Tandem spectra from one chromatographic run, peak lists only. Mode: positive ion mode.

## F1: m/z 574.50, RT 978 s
strong (>30%): 466.2936 551.2847 552.3268 553.3060 559.1996 559.3170 560.2103 561.3169 562.3253 563.3408 566.3708 567.2784
medium (5-30%): 337.2737 557.3630 558.2937 560.3307 561.3820 564.3323

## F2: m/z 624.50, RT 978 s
strong (>30%): 355.0680 601.3264 603.3012 610.1810 611.1816 612.1826 617.3595
medium (5-30%): 221.0833 356.0655 604.3125 605.2589 611.2997 613.1791 613.3307 614.1748 615.3271 618.3540 619.3668

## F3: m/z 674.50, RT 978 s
strong (>30%): 355.0649 429.0889 659.2615 661.3748 663.3889 671.2974
medium (5-30%): 341.0175 371.2210 430.0859 655.3364 656.3234 657.2947 659.3506 661.2477 662.3879 664.3958 665.3566 672.3148

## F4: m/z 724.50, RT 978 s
strong (>30%): 704.4796 705.4168 706.4191 707.4199 709.4129 710.4041 711.4169 722.4206
medium (5-30%): 701.2367 701.3738 703.3744 705.3500 708.4134 713.3292 713.4370 717.2246 719.2467 720.3931

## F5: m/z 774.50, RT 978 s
strong (>30%): 750.4542 751.2972 751.4196 754.4324 756.3903 758.2222 758.4015 759.2261 760.2212 761.2367 763.4728 769.4337 770.5112 771.4122 772.5380
medium (5-30%): 761.3865 762.5552 770.4382

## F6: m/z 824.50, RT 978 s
strong (>30%): 415.1111 801.3444 801.3863 811.3644 811.4432 813.3601 813.4369 813.5988 814.4585 814.5560 815.3904 815.4659 816.5678 817.4910 817.5601 818.4054 819.3700 820.4320

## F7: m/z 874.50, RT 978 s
strong (>30%): 857.3899 858.4045 860.5724 869.4166 871.5017
medium (5-30%): 680.3950 851.4844 852.4915 853.0052 854.4639 859.3760 859.4552 861.4054 862.3928 865.6063 866.6074 867.5103 868.4526

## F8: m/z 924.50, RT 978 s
strong (>30%): 416.2129 532.2739 770.9158 816.2889 826.2889 907.2825 908.4324 910.9145 911.4559 913.4808 914.5182 915.5038 918.6157 921.3486 921.5332 922.0071 922.4997 922.7980

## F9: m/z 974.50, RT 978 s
strong (>30%): 112.8930 532.2989 951.4716 952.1969 953.4598 955.5389 956.1603 956.5463 958.5319 960.4638 962.3467 963.5289 964.4778 965.2798 965.5031 971.5424 972.3085 972.5425

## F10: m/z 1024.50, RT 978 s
strong (>30%): 416.2148 1001.4904 1004.3062 1005.5167 1008.4792 1008.5920 1009.5322 1012.4619 1013.6245 1015.3549 1016.7315 1017.9155 1018.1243 1019.5411 1022.0585 1022.4666
medium (5-30%): 645.3276 1012.8574

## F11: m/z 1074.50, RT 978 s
strong (>30%): 1050.6829 1051.6141 1051.7324 1052.5552 1053.5802 1055.5112 1055.6824 1056.2384 1057.7775 1058.5323 1060.5167 1062.6355 1066.8821 1068.0818 1068.5618 1069.6248 1071.6036 1072.6744

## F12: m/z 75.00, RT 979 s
strong (>30%): 59.0500
medium (5-30%): 53.0035 55.0544 60.0446 60.0809 61.0328 69.0455 70.0666 73.0644
weak (<5%): 51.0222 67.0564 72.0793

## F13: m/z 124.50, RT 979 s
strong (>30%): 58.0639 59.0485 118.0848
medium (5-30%): 59.0709 65.0386 69.0686 72.0788 73.0645 77.0376 79.0534 91.0537 106.0657 108.0776 109.0745 117.0656 119.0880 121.0269 122.0937

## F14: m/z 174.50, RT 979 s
strong (>30%): 73.0643 135.0430 149.0235 151.1057 158.1549 163.0386
medium (5-30%): 77.0393 93.0651 107.0464 130.0652 133.1036 135.0942 146.0728 157.0920 158.0978 162.1159 167.0706 170.0957

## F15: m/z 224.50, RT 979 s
strong (>30%): 149.0229 165.0569 205.1576 219.1769 220.1803
medium (5-30%): 77.0377 91.0541 93.0679 121.0281 129.0672 133.0974 145.1000 159.0644 175.1467 177.0523 206.1583 217.1055 222.1103

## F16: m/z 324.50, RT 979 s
strong (>30%): 112.8963 167.0333 169.0485 197.9263 241.1054 277.2148 277.8947 279.2345 279.8891 293.2114 302.2909 307.2387 312.3253 314.3390 315.1826 318.2959 321.1419 321.2963

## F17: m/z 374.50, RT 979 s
strong (>30%): 257.0703 357.2779 358.2814 371.2707 372.2898
medium (5-30%): 135.1141 149.0215 258.0745 301.2123 351.1969 352.2134 353.1437 353.2061 355.0674 355.1519 359.1557 359.2874 371.1008

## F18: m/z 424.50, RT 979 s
strong (>30%): 139.1099 185.1147 273.0653 357.2750 358.2830 373.1487 401.2029 407.2661 409.2657 415.1186
medium (5-30%): 149.0222 347.2623 377.1660 383.2811 403.2411 403.3172 409.1732 414.2943

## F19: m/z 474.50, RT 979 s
strong (>30%): 184.0727 341.0179 429.0856 445.1182 453.1695 465.1220 466.3047 469.2296
medium (5-30%): 104.1063 147.0664 282.2774 430.0861 446.1176 453.2695 459.2691 461.2455 464.2982 467.2951

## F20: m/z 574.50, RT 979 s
strong (>30%): 466.2949 559.2047 560.2075 561.3224 563.3389 566.3980 567.2783
medium (5-30%): 441.1004 551.2843 552.3531 555.2777 560.3177 561.2104 562.3224 564.3515 567.3936 568.3856 571.2905

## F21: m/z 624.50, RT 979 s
strong (>30%): 355.0703 603.2957 610.1857 611.1881 612.1816 617.3569
medium (5-30%): 221.0856 281.0493 356.0709 357.0685 601.3287 605.3264 609.3548 610.3241 613.1768 613.3323 618.3635 619.3720

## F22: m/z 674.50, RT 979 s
strong (>30%): 429.0893 655.3406 657.3330 659.2708 661.3995 663.3975 671.3016 672.3066
medium (5-30%): 341.0193 651.3733 661.2524 662.4078 664.3674 665.1939 666.3381 667.3455 669.3257 669.4369

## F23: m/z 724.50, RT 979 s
strong (>30%): 703.3564 705.4233 706.4334 707.4224 709.4136 710.4266 721.3530
medium (5-30%): 336.6898 399.1507 701.3703 702.4424 704.3745 704.4822 708.4029 711.4283 712.4444 715.3193 715.3798

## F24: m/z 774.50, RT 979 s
strong (>30%): 357.2777 415.1074 750.4501 752.4730 754.4224 755.4298 757.3635 758.2283 758.5181 759.2198 760.2293 761.2249 762.2258 766.9642 768.4903 769.3137 769.4347 772.5405

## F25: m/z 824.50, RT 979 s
strong (>30%): 431.2536 804.5204 805.4105 805.4821 809.4152 810.5141 813.4434 814.4785 816.4741 816.5611 817.5640 818.4472 819.3646 819.4353 820.3477 820.4529 822.3420 824.5093

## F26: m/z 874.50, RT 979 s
strong (>30%): 857.3883 858.4135
medium (5-30%): 852.4329 853.4304 854.4478 854.8582 855.4378 857.4933 859.3994 860.3688 860.5090 860.5668 861.5958 863.5107 865.5916 868.4553 869.3636 870.5502

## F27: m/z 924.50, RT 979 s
strong (>30%): 601.0786 692.3812 810.2863 901.4533 902.4903 903.5484 905.6418 907.4115 908.4951 909.2358 909.3158 911.4520 913.3708 917.2571 918.3374 921.4804 922.0031 922.5247

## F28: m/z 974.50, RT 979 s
strong (>30%): 466.3293 468.5643 676.4076 854.3890 951.4637 953.5416 954.1978 954.5065 956.3453 957.5780 958.5540 961.5048 962.1899 967.4819 968.4919 968.6305 971.4669 971.5908

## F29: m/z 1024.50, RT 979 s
strong (>30%): 416.2061 1003.1304 1003.5096 1004.6044 1005.5804 1007.4531 1010.5687 1014.9700 1015.3430 1016.4020 1016.5236 1017.4468 1018.8126 1019.5445 1020.3499 1020.6116 1021.6946 1022.9635

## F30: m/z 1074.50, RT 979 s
strong (>30%): 416.2127 740.8187 1053.3083 1053.4204 1053.5427 1054.2539 1055.4728 1056.5471 1057.3180 1057.4467 1057.5936 1058.2499 1058.6536 1062.5359 1064.5537 1066.0460 1071.3334 1072.5624

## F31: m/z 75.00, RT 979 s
strong (>30%): 59.0489
medium (5-30%): 53.0016 53.0368 56.0468 60.0526 60.0795 69.0426 70.0647 71.0787 72.0807
weak (<5%): 50.0134

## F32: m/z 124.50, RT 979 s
strong (>30%): 58.0637 59.0478 73.0641 118.0843
medium (5-30%): 59.0710 65.0377 72.0789 77.0381 79.0550 91.0512 93.0533 103.0518 108.0787 114.0885 119.0887 120.0806 121.0273 122.0966

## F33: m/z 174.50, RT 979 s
strong (>30%): 73.0647 135.0458 149.0231 158.1557 162.1186 163.0421 172.1093
medium (5-30%): 59.0488 77.0382 117.0645 121.1029 133.0667 135.0969 152.1432 157.1253 158.0984 163.1249 168.0844

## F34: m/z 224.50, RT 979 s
strong (>30%): 149.0248 165.0569 205.1598 219.1760 220.1834
medium (5-30%): 77.0392 93.0705 121.1014 133.1022 135.1163 141.0014 145.1020 149.1328 159.0649 163.0435 177.1291 206.1638 217.1087

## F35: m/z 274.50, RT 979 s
strong (>30%): 149.0230
medium (5-30%): 150.0255 205.0866 256.2980

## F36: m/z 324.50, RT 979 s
strong (>30%): 95.0846 112.8967 125.0226 167.0353 197.9282 277.8936 279.2329 279.8908 302.2915 307.2478 309.2212 312.3293 313.2319 315.1874 317.1201 318.3008 320.2975 321.1376

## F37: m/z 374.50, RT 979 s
strong (>30%): 357.2779 371.2716 372.2931
medium (5-30%): 133.0989 135.1133 149.0215 151.0980 235.1911 257.0693 275.1986 351.1930 353.1329 353.2058 355.0710 358.2816 359.1539 359.2800 365.2746

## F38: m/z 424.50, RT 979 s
strong (>30%): 357.2807 358.2805
medium (5-30%): 185.1177 255.0830 315.2521 347.2704 373.1595 375.2875 376.2886 401.2204 402.2303 409.1479 409.2893 410.1582 411.2430 415.1240 415.2907 416.1310

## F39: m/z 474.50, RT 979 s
strong (>30%): 184.0727 341.0164 429.0919 445.1179 465.1231 465.2813 466.2930
medium (5-30%): 104.1057 221.0842 343.0142 430.0912 446.1232 447.1148 453.1669 453.2429 454.2037 459.2543 469.2162

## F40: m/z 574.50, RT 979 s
strong (>30%): 441.1031 466.2939 559.1944 560.2000 563.3291
medium (5-30%): 521.2440 551.2977 552.2229 555.2862 557.2929 559.3116 561.2110 561.3216 561.3732 565.3472 566.3725 569.2791 571.2966

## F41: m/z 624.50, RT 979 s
strong (>30%): 355.0710 610.1868 611.1802 612.1829 617.3710
medium (5-30%): 221.0854 281.0536 356.0734 357.0672 361.2780 601.3317 603.3049 613.1909 613.3345 614.1824 615.3401 616.4160 618.3632

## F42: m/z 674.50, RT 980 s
strong (>30%): 429.0922 657.3376 661.3854 662.4079 671.3028 672.3082
medium (5-30%): 655.3361 656.3359 659.2696 660.2666 660.4661 661.2855 664.3890 665.2747 666.4177 669.2603 669.3242 674.5027

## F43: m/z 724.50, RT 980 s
strong (>30%): 705.4161 706.4347 709.4100 710.4177 711.4010
medium (5-30%): 569.2540 701.3724 702.3273 703.4191 704.4158 704.4863 707.4184 713.3394 715.2789 716.2541 717.2209 717.3660 721.3066

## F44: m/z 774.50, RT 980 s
strong (>30%): 357.2778 358.2754 758.2198 759.2296 760.2194 769.4170
medium (5-30%): 375.2903 749.5767 751.4451 754.4220 755.4113 757.3602 759.4034 763.4167 765.3516 768.4774 770.4608 772.5290

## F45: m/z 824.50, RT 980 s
strong (>30%): 415.2824 431.2564 432.2561 785.5883 803.4535 804.4625 804.9702 805.4286 808.4275 809.4727 812.5496 813.5103 814.4955 816.4520 816.5879 819.3787 819.4349 820.4081

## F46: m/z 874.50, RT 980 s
strong (>30%): 851.4785 857.3932 858.3861 859.3840 860.5819
medium (5-30%): 489.2278 505.1947 850.4202 854.4863 856.4976 860.4354 860.9202 861.5892 863.4365 865.4368 867.5012 871.3615 872.5314

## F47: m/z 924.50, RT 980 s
strong (>30%): 559.1997 752.3345 812.2978 900.5737 901.5347 903.5128 904.4600 905.4280 905.4830 909.4075 911.5076 912.3898 912.5092 914.5368 915.4521 919.3508 919.4655 922.0112

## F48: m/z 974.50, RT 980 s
strong (>30%): 950.5978 951.2786 951.4661 953.4476 955.4398 959.5080 960.4025 963.4929 964.4610 964.6305 965.5237 966.2875 966.5613 967.4609 969.1711 969.5880 970.2088 970.4246

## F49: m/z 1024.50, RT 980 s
strong (>30%): 416.2120 1003.4766 1006.0953 1008.3767 1008.6458 1009.5884 1011.0198 1011.5150 1012.5635 1013.4461 1014.5903 1015.3674 1017.2016 1019.0452 1019.5529 1021.5822 1022.0152 1022.5243

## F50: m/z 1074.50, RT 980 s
strong (>30%): 416.2141 661.0474 884.1924 1051.7509 1052.0345 1053.4551 1054.5580 1055.5416 1056.7946 1059.5188 1060.8661 1061.5239 1061.9294 1064.6332 1065.2681 1065.5627 1072.3228 1072.9934

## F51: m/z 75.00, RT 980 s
strong (>30%): 59.0500
medium (5-30%): 50.0161 51.0224 53.0018 53.0373 60.0485 60.0798 61.0294 67.0448 69.0459 70.0643 72.0825
weak (<5%): 72.0460

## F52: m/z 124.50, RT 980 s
strong (>30%): 58.0656 118.0851
medium (5-30%): 59.0482 59.0711 65.0394 72.0792 73.0631 77.0391 79.0546 91.0526 106.0627 107.0708 108.0788 109.0744 119.0898 121.0281 122.0672 122.0978

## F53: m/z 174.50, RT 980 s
strong (>30%): 135.0463 149.0238 158.1557 162.1117 163.0438 163.1253 170.0988
medium (5-30%): 59.0490 73.0661 77.0392 81.0702 91.0553 133.0652 135.1053 157.0890 158.0972 160.0986 167.0763

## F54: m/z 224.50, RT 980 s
strong (>30%): 149.0230 159.0656 165.0548 204.0813 205.1588 217.1048 220.1821
medium (5-30%): 73.0647 77.0370 145.0998 177.0531 177.1264 195.1373 203.1458 206.1602 219.1728 220.0781 222.1095

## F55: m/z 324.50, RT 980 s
strong (>30%): 95.0863 125.0231 133.0971 165.1204 167.0330 181.0968 197.1282 197.9270 199.9259 207.1392 241.1067 277.8940 279.8890 293.2140 307.1793 312.3277 314.3457 315.1879

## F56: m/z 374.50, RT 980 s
strong (>30%): 357.2793 371.2742
medium (5-30%): 133.1008 135.1177 147.1178 149.0240 161.1354 175.1471 257.0732 275.2006 339.2698 351.1950 353.1434 353.2024 355.0754 358.2831 359.2786 372.2955

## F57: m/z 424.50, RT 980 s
strong (>30%): 357.2796 358.2835
medium (5-30%): 119.0856 185.1192 223.0621 255.0840 273.0693 339.2638 373.1555 375.2916 389.2710 401.2136 409.1429 410.3307 414.3024 415.1217 415.2880 419.2198

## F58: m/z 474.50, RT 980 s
strong (>30%): 184.0730 341.0172 429.0911 445.1168 466.3010
medium (5-30%): 104.1059 147.0657 207.0301 221.0863 282.2730 342.0163 446.1212 447.1158 453.2329 463.2404 465.1228 465.3252 467.2898

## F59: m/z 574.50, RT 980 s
strong (>30%): 466.2917 559.1971 560.1981 563.3370
medium (5-30%): 441.1036 521.2468 551.2928 553.2938 554.3040 555.2964 556.2797 557.2823 559.2952 561.2069 561.3162 565.3372 566.3787 571.2726

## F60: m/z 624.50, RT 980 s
strong (>30%): 355.0705 603.2975 610.1876 611.1841 612.1866 617.3738
medium (5-30%): 221.0826 281.0555 356.0723 605.3420 606.3585 613.1879 613.3234 614.1857 616.1696 618.3640 619.3511 622.3577

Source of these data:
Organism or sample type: Homo sapiens
MS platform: TripleTOF 5600+
Clinical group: NASH with hepatocellular carcinoma
Material: serum
Method: SWATH positive mode
Study: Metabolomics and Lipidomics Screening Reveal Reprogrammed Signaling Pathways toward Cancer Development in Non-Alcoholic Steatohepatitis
